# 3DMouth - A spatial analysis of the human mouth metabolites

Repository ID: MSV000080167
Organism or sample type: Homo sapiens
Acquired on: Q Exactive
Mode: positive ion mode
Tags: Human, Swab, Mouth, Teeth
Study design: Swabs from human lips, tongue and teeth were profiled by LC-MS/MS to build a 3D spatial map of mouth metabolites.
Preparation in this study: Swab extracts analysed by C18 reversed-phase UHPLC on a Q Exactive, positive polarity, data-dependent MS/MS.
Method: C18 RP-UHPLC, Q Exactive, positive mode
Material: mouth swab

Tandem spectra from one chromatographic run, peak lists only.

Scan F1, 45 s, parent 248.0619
peak_list = [(248.0621,100),(118.0879,76),(183.0131,43),(114.0916,41),(115.0965,26),(192.0790,20),(111.0456,17),(215.0899,8),(224.9294,7),(87.0452,6),(116.0973,6),(226.9567,6),(103.0400,5),(115.0891,5),(160.1243,5),(221.0733,5),(132.1031,5),(84.9611,4),(165.0036,4),(116.9675,4),(203.0246,4),(180.9990,4),(159.8586,4),(173.0827,4),(177.0437,3),(86.0975,3)]

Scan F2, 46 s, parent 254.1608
peak_list = [(192.0765,100),(209.1031,60),(193.0804,12),(89.0602,11),(149.0709,9),(210.1062,7),(239.1484,6),(133.0858,6)]

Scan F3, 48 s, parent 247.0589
peak_list = [(247.0589,100),(114.0916,38),(115.0963,31),(159.1209,10),(158.1178,5),(116.0985,3),(118.0877,3),(181.0194,2)]

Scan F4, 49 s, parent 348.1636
peak_list = [(140.0681,100),(141.1134,20),(136.0616,10),(141.0717,7)]

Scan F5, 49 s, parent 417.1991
peak_list = [(192.0766,100),(209.1031,68),(289.0459,22),(193.0826,15),(210.1094,10),(290.0467,5),(149.0725,5),(271.0334,4),(155.0717,4)]

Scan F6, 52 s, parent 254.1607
peak_list = [(192.0765,100),(209.1031,59),(89.0601,25),(239.1485,16),(133.0859,16),(193.0803,12),(149.0706,9),(210.1062,8),(103.0392,8),(213.9220,5),(175.0487,4),(103.0756,4)]

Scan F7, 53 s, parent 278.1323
peak_list = [(88.0762,100),(149.0232,63),(100.1124,38),(192.0794,20),(278.1334,14),(128.0708,8),(173.0810,8),(155.0722,8),(251.1625,8),(193.1003,8),(261.1367,7),(200.9213,6),(256.9128,6),(101.1170,5),(186.0521,5)]

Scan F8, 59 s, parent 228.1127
peak_list = [(228.1128,100),(184.0868,33),(151.0390,12),(210.1852,11),(200.9216,8),(218.9320,7),(105.0350,5),(185.0924,3),(97.0658,2),(114.1293,2),(116.0715,2),(84.9608,2),(86.0974,2),(200.9044,2),(211.1914,2),(190.9353,2),(208.9471,2),(160.0979,2),(181.9525,1),(114.0926,1)]

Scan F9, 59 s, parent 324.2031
peak_list = [(88.0762,100),(279.1446,60),(192.0765,24),(217.1075,17),(280.1525,11),(155.0722,9),(111.0455,9),(173.0822,9),(97.0294,5),(278.1034,4)]

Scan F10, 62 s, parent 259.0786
peak_list = [(259.0785,100),(155.0702,14),(187.0576,8),(173.0832,3),(149.0253,3),(111.0455,3),(114.0929,3),(237.9113,2),(87.0454,1),(215.0541,1),(83.0503,1),(89.0605,1),(253.8846,1),(129.0560,1),(217.1106,1),(255.9233,1),(127.0763,1),(100.0772,1),(231.9018,1),(236.9528,1),(231.1725,1)]

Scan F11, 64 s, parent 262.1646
peak_list = [(155.0723,100),(173.0833,68),(149.0252,56),(111.0453,45),(156.0752,24),(84.9608,24),(217.1110,22),(116.0539,20),(129.0560,20),(114.0924,16),(245.1046,15)]

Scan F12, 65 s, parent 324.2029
peak_list = [(88.0762,100),(279.1446,58),(192.0794,23),(217.1072,12),(280.1479,11),(173.0835,6),(89.0804,6)]

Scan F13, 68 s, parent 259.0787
peak_list = [(259.0786,100),(155.0702,15),(187.0603,10),(173.0832,4),(114.0929,3),(237.9122,3),(149.0252,2),(111.0450,2),(87.0453,1),(129.0557,1),(188.0630,1),(84.9609,1),(231.9005,1),(83.0505,1),(255.9214,1),(127.0771,1),(157.0486,1)]

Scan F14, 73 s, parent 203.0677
peak_list = [(203.0675,100),(188.0732,14),(99.0453,14),(139.9837,13),(187.0885,9),(87.0453,8),(114.0919,6),(146.9624,5),(143.0716,4),(146.0616,4),(181.9527,4),(84.9607,4),(113.0605,4),(163.9420,4),(159.0930,3),(85.0298,3),(149.0730,3),(185.0728,3),(194.9451,3),(129.0560,3),(100.0765,3),(116.9657,3),(128.9523,3),(147.1183,3),(101.0606,3),(143.0611,2),(109.9625,2)]

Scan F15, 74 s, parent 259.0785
peak_list = [(155.0701,100),(187.0575,46),(173.0811,31),(149.0235,26),(114.0928,20),(237.9114,16),(111.0453,9),(87.0451,8),(127.0764,8),(129.0553,7),(215.0937,6),(163.0556,5),(235.0425,5),(113.0605,5),(217.0318,5),(207.0471,4)]

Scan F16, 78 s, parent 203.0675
peak_list = [(203.0708,100),(99.0454,6),(114.0925,6),(188.0733,5),(163.9421,5),(139.9834,5),(181.9529,3),(100.0767,3),(146.0607,3),(146.9629,3),(115.0407,2),(129.0559,2),(128.9520,2),(175.0887,2),(87.0452,2),(123.9463,2),(84.9609,2),(159.0932,2),(85.0298,1),(184.0106,1),(111.0456,1),(143.1377,1)]

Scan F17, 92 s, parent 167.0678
peak_list = [(126.0914,100),(116.9664,81),(84.9602,72),(139.9820,48),(102.9706,24),(120.9811,21),(167.0701,20),(127.0754,15),(144.9629,13),(149.0729,9),(154.9694,8),(149.0253,7),(105.9646,6),(115.9715,6),(124.0774,5),(143.9986,5),(117.9676,5),(109.0660,4)]

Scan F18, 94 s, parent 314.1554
peak_list = [(123.0918,100),(149.0729,28),(102.0917,15),(103.0404,12),(89.0603,10),(166.0975,8),(124.0953,7),(133.0876,6),(149.0608,6),(87.0455,6),(271.1549,5),(108.0685,5),(123.1184,4)]

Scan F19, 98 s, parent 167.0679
peak_list = [(126.0914,100),(84.9602,17),(116.9663,16),(139.9820,12),(167.0680,11),(127.0754,9),(102.9705,6),(120.9809,6),(144.9612,4)]

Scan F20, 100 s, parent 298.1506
peak_list = [(103.0393,100),(149.0709,62),(263.1123,59),(89.0602,56),(123.0933,39),(87.0445,39),(133.0860,36),(103.0769,22),(117.0563,16),(107.0717,15),(147.0671,15),(253.1321,13),(175.0626,13),(151.0882,12),(213.0240,10),(283.1798,10),(109.0778,10),(253.1681,10),(131.0350,8),(263.0878,5),(150.0760,5),(275.0253,5),(146.9750,5),(264.1186,5),(106.0663,5),(177.1142,4),(121.0870,4),(219.0896,4),(88.0406,4),(235.1206,4),(131.0716,4)]

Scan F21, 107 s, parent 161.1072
peak_list = [(161.1072,100),(139.9820,29),(116.9663,14),(138.9858,3),(146.0837,3),(137.9867,3),(80.9456,2),(115.9702,2),(114.9711,2),(98.9558,1)]

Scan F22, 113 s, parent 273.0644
peak_list = [(163.0276,100),(273.0642,83),(181.0381,35),(119.0017,20),(137.0120,14),(214.0587,6),(145.0169,6),(135.1168,5),(164.0309,5),(100.9913,5),(255.0537,5),(257.0641,4)]

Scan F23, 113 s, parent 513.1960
peak_list = [(279.0811,100),(151.0341,20),(257.0498,13),(280.0845,13),(257.0988,12),(173.0184,6)]

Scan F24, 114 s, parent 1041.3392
peak_list = [(573.1199,100),(701.1668,89),(463.0857,88),(551.1383,74),(335.0383,54),(423.0924,38),(313.0566,35),(702.1705,28),(279.0810,25),(467.0568,24),(295.0456,22),(574.1233,21),(552.1409,20),(445.0739,19),(807.2297,18),(485.0675,17),(464.0897,15),(529.1569,7),(336.0485,6),(808.2370,5),(424.1020,5),(151.0360,5)]

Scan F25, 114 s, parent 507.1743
peak_list = [(273.0640,100),(291.0746,49),(163.0275,23),(274.0667,14),(181.0380,9),(292.0780,7)]

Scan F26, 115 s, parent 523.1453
peak_list = [(289.0362,100),(178.9999,26),(288.0284,26),(290.0393,15),(271.0258,13),(273.0638,9),(306.0390,7),(291.0432,7),(307.0451,5),(289.0058,5)]

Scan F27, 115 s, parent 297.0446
peak_list = [(253.0547,100),(254.0564,20),(209.0286,11),(227.0391,8),(255.0565,7),(297.0461,6),(253.0298,5),(123.0917,5),(87.0445,4)]

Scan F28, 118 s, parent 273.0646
peak_list = [(273.0680,100),(163.0276,94),(181.0382,38),(126.0914,24),(214.0585,22),(119.0017,20),(257.0648,18),(137.0123,13),(188.0791,12),(231.0858,10),(164.0342,6),(100.9923,5),(145.0189,5),(149.0723,4)]

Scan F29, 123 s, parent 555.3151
peak_list = [(289.1519,100),(290.1549,18),(145.0735,16),(189.0661,7),(289.1217,5)]

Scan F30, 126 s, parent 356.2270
peak_list = [(167.1177,100),(149.0708,44),(166.0974,25),(123.0917,24),(101.0601,21),(193.0969,18),(89.0602,18),(149.1073,14),(103.0757,14),(122.0854,13),(133.0861,11),(103.0395,10),(87.0445,9),(315.1866,7),(113.0612,6),(175.0891,6),(117.0563,5),(145.0877,5),(192.0795,5),(147.1033,4)]

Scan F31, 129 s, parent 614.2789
peak_list = [(336.1425,100),(337.1453,19),(301.1252,13),(214.0620,9),(336.1048,5)]

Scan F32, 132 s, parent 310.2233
peak_list = [(265.1655,100),(266.1685,17),(237.1229,13),(100.0760,9),(248.1391,9),(87.0445,6),(265.1396,5),(89.0601,5),(75.1003,5)]

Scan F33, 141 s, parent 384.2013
peak_list = [(103.0756,100),(89.0601,90),(133.0858,42),(257.0494,36),(147.1013,22),(88.0761,17),(123.0917,15),(149.0708,11),(187.0079,9),(173.0809,8),(297.1344,8),(213.0228,7),(177.1118,7),(87.0445,7),(258.0509,5)]

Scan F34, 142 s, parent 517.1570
peak_list = [(301.0589,100),(319.0694,42),(302.0623,15),(320.0727,7),(273.0641,4)]

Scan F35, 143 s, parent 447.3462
peak_list = [(301.0583,100),(319.0692,50),(302.0676,21),(167.1196,8),(149.0719,8),(193.0988,6),(155.0722,6),(149.0238,6),(267.8864,6),(89.0611,6),(151.0879,6),(334.2418,5),(130.0186,4)]

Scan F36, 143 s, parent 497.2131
peak_list = [(217.1066,100),(173.0806,42),(155.0700,27),(111.0442,17),(218.1100,14),(237.0864,13),(219.0759,11),(129.0545,8),(107.0704,6),(89.0601,6),(199.0961,5),(193.0968,5),(174.0839,4)]

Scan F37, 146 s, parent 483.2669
peak_list = [(167.0813,100),(83.0860,21),(149.0708,15),(249.1594,11),(168.0849,10)]

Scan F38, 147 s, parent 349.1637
peak_list = [(349.1649,100),(213.1095,11),(331.1539,3),(88.0761,3),(169.0833,2),(214.1128,1),(143.0940,1),(262.1183,1),(307.1176,1),(202.1074,1),(332.1566,1),(123.1168,1)]

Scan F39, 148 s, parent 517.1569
peak_list = [(301.0590,100),(319.0695,42),(302.0623,14),(320.0729,7)]

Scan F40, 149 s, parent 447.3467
peak_list = [(301.0590,100),(319.0696,45),(182.1902,31),(103.0757,24),(89.0602,21),(133.0859,13),(147.1035,7),(301.0265,6),(273.0687,5),(183.1938,4)]
